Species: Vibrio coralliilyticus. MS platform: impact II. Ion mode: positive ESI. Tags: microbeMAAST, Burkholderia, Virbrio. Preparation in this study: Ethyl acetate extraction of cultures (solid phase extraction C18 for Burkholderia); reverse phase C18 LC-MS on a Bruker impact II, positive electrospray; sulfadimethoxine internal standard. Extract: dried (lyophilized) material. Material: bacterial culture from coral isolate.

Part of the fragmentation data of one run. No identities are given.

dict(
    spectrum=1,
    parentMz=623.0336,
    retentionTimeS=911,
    mz=[623.032,558.017,541.010,540.007,477.990,475.995,457.985,455.988,415.973,413.977,395.968,393.971,391.977,373.966,353.957,352.943,351.960,349.965,333.950,331.954,329.959,311.949,309.952,292.924,291.938,290.927,290.006,289.944,288.932,287.949,274.933,269.938,267.940,248.980,186.963,125.992],
    intensity=[100,29,9,76,37,26,8,26,21,28,7,45,6,8,7,8,15,5,9,24,9,7,6,6,10,9,5,15,5,11,7,11,5,5,5,11]
)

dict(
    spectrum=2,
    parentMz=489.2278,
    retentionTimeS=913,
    mz=[249.111,119.049,106.073,105.070],
    intensity=[6,10,12,100]
)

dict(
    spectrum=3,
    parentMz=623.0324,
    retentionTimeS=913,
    mz=[623.031,558.016,541.008,540.006,478.989,477.990,475.993,457.984,455.987,415.974,413.976,395.965,393.971,391.974,373.964,353.954,352.946,351.961,333.950,331.955,329.959,311.949,292.924,291.939,290.928,289.943,287.946,274.934,269.937,267.941,248.980,229.923,204.975,186.964,168.001,125.992],
    intensity=[100,26,9,72,6,39,29,9,28,20,23,6,41,5,8,8,8,17,6,23,8,6,5,9,10,16,6,7,11,5,5,5,5,6,5,11]
)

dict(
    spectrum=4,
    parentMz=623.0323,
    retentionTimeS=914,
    mz=[623.033,558.018,541.011,540.007,478.992,477.991,475.995,457.983,455.989,415.974,413.977,395.967,393.972,391.975,373.966,354.940,353.956,352.945,351.961,349.966,333.950,331.954,329.959,311.949,309.952,292.923,291.940,290.928,289.943,287.948,274.934,269.936,267.941,247.933,186.962,125.992],
    intensity=[100,30,12,80,6,49,34,8,30,26,28,9,39,6,8,5,9,7,22,7,9,26,9,9,7,6,11,9,18,10,6,15,6,5,7,12]
)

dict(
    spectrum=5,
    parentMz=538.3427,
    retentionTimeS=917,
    mz=[340.322,283.263,273.167,272.164,187.131,186.128,131.068,130.065,123.117,102.090],
    intensity=[6,7,5,32,11,100,9,81,5,5]
)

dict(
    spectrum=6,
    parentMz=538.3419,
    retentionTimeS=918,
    mz=[340.324,273.169,272.165,187.132,186.128,131.068,130.065,102.092],
    intensity=[5,4,32,12,100,6,84,5]
)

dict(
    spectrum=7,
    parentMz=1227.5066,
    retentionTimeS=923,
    mz=[1227.502,1223.552,155.071],
    intensity=[100,2,4]
)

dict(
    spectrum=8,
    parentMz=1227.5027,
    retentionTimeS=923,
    mz=[1227.503,1223.544,241.108,155.071,69.033],
    intensity=[100,1,1,4,1]
)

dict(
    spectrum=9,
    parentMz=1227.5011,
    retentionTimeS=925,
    mz=[1227.503,327.146,241.107,155.070],
    intensity=[100,1,2,4]
)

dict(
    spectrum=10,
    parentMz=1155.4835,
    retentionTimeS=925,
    mz=[1155.481,155.071],
    intensity=[100,3]
)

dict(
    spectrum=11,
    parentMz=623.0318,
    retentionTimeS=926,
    mz=[623.032,558.017,541.007,540.006,477.989,475.995,457.982,455.987,415.972,413.978,395.967,393.970,391.973,373.965,354.942,353.956,351.962,333.949,331.954,329.960,311.949,309.950,292.925,291.939,290.926,289.943,287.948,274.934,269.937,267.942,186.964,125.991],
    intensity=[100,23,10,70,43,32,7,24,17,22,7,38,6,7,6,13,18,11,24,8,7,7,7,9,11,17,7,8,9,7,5,13]
)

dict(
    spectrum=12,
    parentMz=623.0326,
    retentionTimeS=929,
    mz=[623.031,558.018,541.009,540.006,477.990,475.993,457.985,455.987,415.974,413.978,395.968,393.971,353.956,352.945,351.962,349.964,331.954,329.958,311.947,291.939,290.927,289.943,287.947,274.933,269.937,267.942,247.932,245.939,204.972,186.963,125.991],
    intensity=[100,29,9,83,46,36,10,28,23,23,8,44,9,8,18,8,29,10,10,10,9,18,7,8,11,6,7,7,5,9,11]
)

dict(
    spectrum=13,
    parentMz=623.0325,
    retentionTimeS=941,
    mz=[623.031,558.017,541.011,540.006,478.988,477.990,475.994,457.984,455.988,415.972,413.977,395.966,393.971,391.974,373.964,353.956,352.946,351.960,349.963,333.951,331.954,329.959,311.948,309.952,291.939,290.928,289.943,287.948,274.933,269.937,267.940,248.981,245.937,186.964,168.002,125.992],
    intensity=[100,28,10,79,5,46,34,10,28,22,24,7,43,6,9,10,7,18,7,9,30,8,8,8,12,13,18,8,8,12,6,5,5,5,5,9]
)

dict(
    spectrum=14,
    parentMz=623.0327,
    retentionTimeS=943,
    mz=[623.031,558.016,541.010,540.006,478.990,477.989,475.994,457.983,455.987,415.973,413.976,395.966,393.970,391.975,373.964,371.967,353.955,352.946,351.960,349.965,333.949,331.954,329.959,311.948,309.952,292.923,291.939,290.927,289.944,287.947,274.933,269.937,267.941,248.981,186.963,125.992],
    intensity=[100,29,10,77,4,42,33,9,27,18,24,6,38,4,6,4,8,4,17,5,8,24,6,6,5,4,8,9,13,7,6,10,5,5,6,8]
)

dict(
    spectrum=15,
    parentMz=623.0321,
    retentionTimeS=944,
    mz=[623.031,558.017,541.008,540.006,478.991,477.990,475.994,457.983,455.986,416.958,415.972,413.977,395.967,393.971,391.974,373.965,353.956,352.945,351.960,349.965,333.950,331.954,329.959,311.947,309.950,292.923,291.939,290.927,289.944,287.947,274.932,269.938,267.942,248.980,168.002,125.991],
    intensity=[100,33,11,80,6,47,34,11,30,5,23,25,8,43,6,10,9,8,19,6,10,30,7,8,7,6,10,11,19,8,6,11,7,5,6,11]
)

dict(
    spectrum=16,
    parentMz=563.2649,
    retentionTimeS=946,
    mz=[563.265,504.252,327.163,309.152,307.134],
    intensity=[100,7,12,13,4]
)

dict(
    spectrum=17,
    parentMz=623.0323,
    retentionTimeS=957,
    mz=[623.032,558.017,541.008,540.006,478.988,477.989,475.994,457.983,455.988,415.973,413.977,411.980,395.966,393.970,391.977,373.965,371.969,353.955,352.944,351.960,349.964,333.949,332.942,331.953,329.959,311.948,309.953,291.939,290.928,289.944,287.947,274.933,269.938,248.980,186.964,125.992],
    intensity=[100,29,8,73,7,40,33,10,26,21,26,5,7,39,6,10,6,9,6,16,7,8,5,28,8,8,6,10,10,19,7,7,13,5,5,12]
)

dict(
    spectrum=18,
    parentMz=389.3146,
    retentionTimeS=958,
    mz=[389.314,387.299,308.260,290.248],
    intensity=[100,20,5,5]
)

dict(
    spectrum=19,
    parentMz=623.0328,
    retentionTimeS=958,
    mz=[623.032,558.016,541.008,540.007,478.992,477.989,475.993,457.983,455.987,415.973,413.977,411.981,395.967,393.971,391.975,373.964,353.957,352.946,351.960,333.949,331.955,329.959,311.947,309.952,292.924,291.939,290.927,289.943,287.948,274.932,269.936,267.941,248.980,229.922,186.963,125.992],
    intensity=[100,33,9,82,6,40,37,9,31,22,27,6,7,46,6,8,10,7,19,9,30,8,9,5,6,9,11,18,7,8,12,6,5,5,6,11]
)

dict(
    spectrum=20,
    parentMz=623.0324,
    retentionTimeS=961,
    mz=[623.032,558.018,541.008,540.007,477.990,475.993,457.982,455.988,415.973,413.977,411.980,395.966,393.971,391.978,373.963,371.969,353.957,352.944,351.960,349.965,333.950,331.953,329.958,311.948,309.953,292.924,291.939,290.927,289.943,287.947,274.932,269.937,267.942,248.982,186.964,125.992],
    intensity=[100,30,10,71,43,27,9,27,20,21,5,6,41,5,7,4,9,6,16,6,8,24,7,6,5,4,9,11,16,7,6,11,5,5,6,8]
)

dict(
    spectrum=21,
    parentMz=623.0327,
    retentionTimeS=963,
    mz=[623.031,558.016,541.009,540.006,478.986,477.989,475.994,457.982,455.987,451.379,415.973,413.977,395.966,393.971,391.974,373.965,371.969,353.955,352.946,351.960,349.964,333.950,331.953,329.958,311.948,309.952,292.923,291.939,290.928,289.943,287.948,274.933,269.937,267.941,186.963,125.991],
    intensity=[100,31,11,95,6,49,38,12,33,8,23,28,7,48,6,10,5,10,7,21,7,8,27,8,9,8,7,9,11,19,9,7,15,6,6,14]
)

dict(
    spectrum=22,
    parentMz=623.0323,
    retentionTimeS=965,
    mz=[623.032,558.017,541.010,540.006,478.990,477.989,475.994,457.984,455.987,451.378,415.973,413.977,395.966,393.971,391.976,373.966,353.955,352.944,351.961,349.964,333.949,331.953,329.959,311.948,309.953,292.924,291.939,290.928,289.944,287.948,274.933,269.936,267.942,248.980,186.963,125.992],
    intensity=[100,30,9,82,7,41,28,11,31,8,21,30,9,39,7,9,9,7,17,6,8,25,10,8,6,6,10,13,18,8,6,13,6,6,7,10]
)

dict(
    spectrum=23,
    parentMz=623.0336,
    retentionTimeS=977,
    mz=[623.032,558.016,541.010,540.007,477.990,475.993,457.982,455.988,451.376,415.972,413.977,411.981,395.966,393.971,391.976,373.966,371.968,353.954,351.960,349.964,333.948,331.954,329.957,311.951,291.940,290.928,289.943,287.949,274.933,269.936,267.942,248.980,247.934,245.937,186.964,125.992],
    intensity=[100,31,12,94,55,31,14,29,7,24,23,6,8,46,6,9,8,13,19,9,8,30,13,8,10,10,18,9,9,11,6,5,6,6,6,17]
)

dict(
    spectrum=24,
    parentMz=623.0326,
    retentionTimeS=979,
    mz=[623.032,558.016,541.010,540.006,477.989,475.994,457.984,455.988,451.380,415.973,413.977,395.969,393.971,391.975,373.965,353.956,352.947,351.962,333.950,332.944,331.955,329.958,311.946,309.952,292.924,291.939,290.927,289.943,287.947,274.932,269.938,267.942,248.981,245.937,168.001,125.992],
    intensity=[100,25,9,68,37,28,8,25,6,19,20,6,37,5,8,10,6,15,7,5,23,8,6,6,5,9,10,14,6,7,11,6,5,5,4,9]
)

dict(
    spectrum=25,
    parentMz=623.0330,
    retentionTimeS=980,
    mz=[623.031,558.016,541.010,540.006,478.989,477.990,475.994,457.984,455.988,415.973,414.967,413.977,395.967,393.971,391.974,373.965,371.968,353.956,351.961,349.963,333.948,331.954,329.957,311.948,309.952,292.923,291.939,290.927,289.944,287.948,274.932,269.937,267.942,248.981,245.938,125.991],
    intensity=[100,28,9,74,5,40,31,8,29,18,5,26,7,39,5,9,5,9,18,6,7,28,8,7,7,5,9,10,16,8,7,13,5,6,5,10]
)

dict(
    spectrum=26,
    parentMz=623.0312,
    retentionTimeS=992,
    mz=[623.031,558.017,541.012,540.006,477.989,475.993,457.983,455.988,415.972,414.969,413.976,411.982,395.965,393.970,391.972,373.964,371.970,353.955,352.943,351.959,349.965,333.948,331.953,311.947,309.951,292.924,291.939,290.927,289.942,287.948,274.932,269.938,267.941,248.980,206.970,125.991],
    intensity=[100,29,9,82,46,37,8,32,21,7,25,7,8,46,7,9,8,12,8,17,9,8,30,8,10,8,12,12,17,9,9,12,9,7,7,14]
)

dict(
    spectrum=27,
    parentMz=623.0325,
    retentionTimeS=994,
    mz=[623.032,558.017,541.009,540.007,477.990,475.993,457.980,455.987,415.974,414.965,413.977,411.982,395.965,393.970,391.976,373.966,353.956,351.960,349.963,333.950,331.954,329.958,311.947,311.315,292.922,291.939,290.927,289.943,287.948,274.933,269.937,267.942,248.980,247.933,204.974,125.991],
    intensity=[100,34,11,88,53,40,10,33,22,6,30,6,12,44,6,11,13,17,6,10,30,10,6,6,8,10,12,19,9,8,16,8,7,6,6,14]
)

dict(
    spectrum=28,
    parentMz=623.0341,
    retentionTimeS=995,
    mz=[623.032,558.017,541.007,540.006,478.989,477.989,475.995,457.985,455.987,415.973,413.978,411.982,393.971,391.976,373.965,353.955,352.945,351.960,349.964,336.951,333.950,331.954,329.958,311.949,310.313,309.951,292.927,291.940,290.927,289.942,287.948,274.933,269.938,267.941,245.937,125.991],
    intensity=[100,34,10,81,6,49,39,11,31,25,27,6,42,7,10,12,7,20,6,7,12,29,8,9,7,7,7,11,10,20,9,11,11,6,6,12]
)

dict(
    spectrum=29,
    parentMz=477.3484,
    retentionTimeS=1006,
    mz=[272.164,187.131,186.128,184.113,131.069,130.065],
    intensity=[5,13,100,8,8,93]
)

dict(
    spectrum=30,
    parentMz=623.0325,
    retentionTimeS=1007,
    mz=[623.031,558.016,541.011,540.006,477.989,475.993,457.985,455.988,416.962,415.972,413.976,411.980,395.967,393.971,391.976,373.966,371.969,353.956,352.945,351.961,349.964,333.950,331.954,329.958,311.949,309.953,292.924,291.939,290.927,289.943,287.947,274.933,269.937,267.943,186.963,125.992],
    intensity=[100,32,9,83,42,31,11,30,5,20,29,5,7,45,7,8,6,11,7,19,6,10,32,11,8,7,6,10,10,17,8,7,12,7,6,9]
)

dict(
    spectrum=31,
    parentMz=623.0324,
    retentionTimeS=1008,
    mz=[623.032,558.016,541.008,540.006,478.985,477.989,475.994,457.984,455.986,415.972,413.977,411.982,395.966,393.970,391.974,373.964,371.968,353.955,352.943,351.960,349.963,333.949,331.954,329.958,311.948,309.952,292.924,291.939,290.928,289.944,287.948,274.932,269.937,267.942,186.963,125.992],
    intensity=[100,32,11,87,6,50,35,9,34,23,28,6,9,43,6,8,5,10,7,19,6,9,27,9,9,7,5,10,9,18,9,7,13,6,6,11]
)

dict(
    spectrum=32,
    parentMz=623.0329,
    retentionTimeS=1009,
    mz=[623.031,558.018,541.009,540.006,478.990,477.990,475.994,457.983,455.988,415.972,413.977,395.966,393.971,391.975,373.965,371.968,353.957,352.944,351.960,349.966,333.949,331.954,329.958,311.947,309.952,292.924,291.940,290.927,289.943,287.948,274.933,269.937,267.941,248.980,186.963,125.992],
    intensity=[100,35,12,93,6,50,38,10,33,24,30,9,46,5,10,5,11,8,20,8,9,30,10,10,6,5,12,10,18,9,6,13,7,6,6,10]
)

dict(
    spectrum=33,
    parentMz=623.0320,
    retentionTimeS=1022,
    mz=[623.031,558.016,541.010,540.006,478.990,477.989,475.994,457.984,455.986,416.962,415.973,413.977,395.966,393.971,391.975,373.965,353.956,352.945,351.960,349.965,333.950,331.953,329.959,311.947,309.951,292.924,291.939,290.927,289.943,287.949,274.932,269.937,267.942,248.981,186.963,125.992],
    intensity=[100,27,9,72,4,40,29,7,24,4,17,24,6,34,5,7,8,6,17,6,6,22,7,7,6,5,7,8,14,5,6,11,5,5,5,7]
)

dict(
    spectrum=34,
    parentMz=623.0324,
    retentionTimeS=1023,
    mz=[623.032,558.017,541.009,540.007,478.990,477.991,475.994,457.985,455.989,416.962,415.973,413.978,411.983,395.968,393.971,391.976,373.964,353.956,352.944,351.961,349.965,333.950,331.954,329.959,311.948,309.953,291.938,290.928,289.944,287.948,274.932,269.937,267.942,248.979,186.964,125.992],
    intensity=[100,30,10,78,6,43,36,9,31,5,21,26,5,7,39,5,7,9,6,20,6,7,25,7,7,5,8,9,16,7,7,12,6,5,5,10]
)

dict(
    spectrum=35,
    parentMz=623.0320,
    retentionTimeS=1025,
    mz=[623.031,558.017,541.010,540.006,478.986,477.989,475.993,457.984,455.987,416.963,415.973,413.977,395.966,393.971,391.974,373.964,353.956,352.945,351.960,349.964,333.950,331.954,329.958,311.948,309.953,292.923,291.939,290.927,289.944,287.948,274.933,269.937,267.941,248.980,248.917,125.991],
    intensity=[100,28,9,81,6,46,32,9,28,4,19,25,6,43,6,8,8,7,17,5,8,25,8,7,6,5,7,8,14,7,6,11,5,5,4,8]
)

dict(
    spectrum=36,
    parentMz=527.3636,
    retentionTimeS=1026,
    mz=[527.361,525.347,342.242,187.131,186.128,184.112,131.069,130.065],
    intensity=[8,5,10,11,100,10,6,74]
)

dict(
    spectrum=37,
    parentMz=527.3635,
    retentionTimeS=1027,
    mz=[527.363,342.243,187.131,186.128,184.112,131.069,130.065],
    intensity=[6,10,12,100,8,9,90]
)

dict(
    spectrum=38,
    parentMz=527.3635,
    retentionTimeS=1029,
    mz=[527.364,525.347,342.243,187.131,186.128,184.112,131.069,130.065],
    intensity=[7,7,9,13,100,11,6,83]
)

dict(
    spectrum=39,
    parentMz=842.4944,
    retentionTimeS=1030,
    mz=[842.492,434.268,312.262,311.258,237.221,155.011],
    intensity=[40,5,21,100,7,10]
)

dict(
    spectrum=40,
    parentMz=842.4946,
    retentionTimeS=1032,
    mz=[842.492,434.266,312.262,311.258,237.222,155.011],
    intensity=[42,5,21,100,6,12]
)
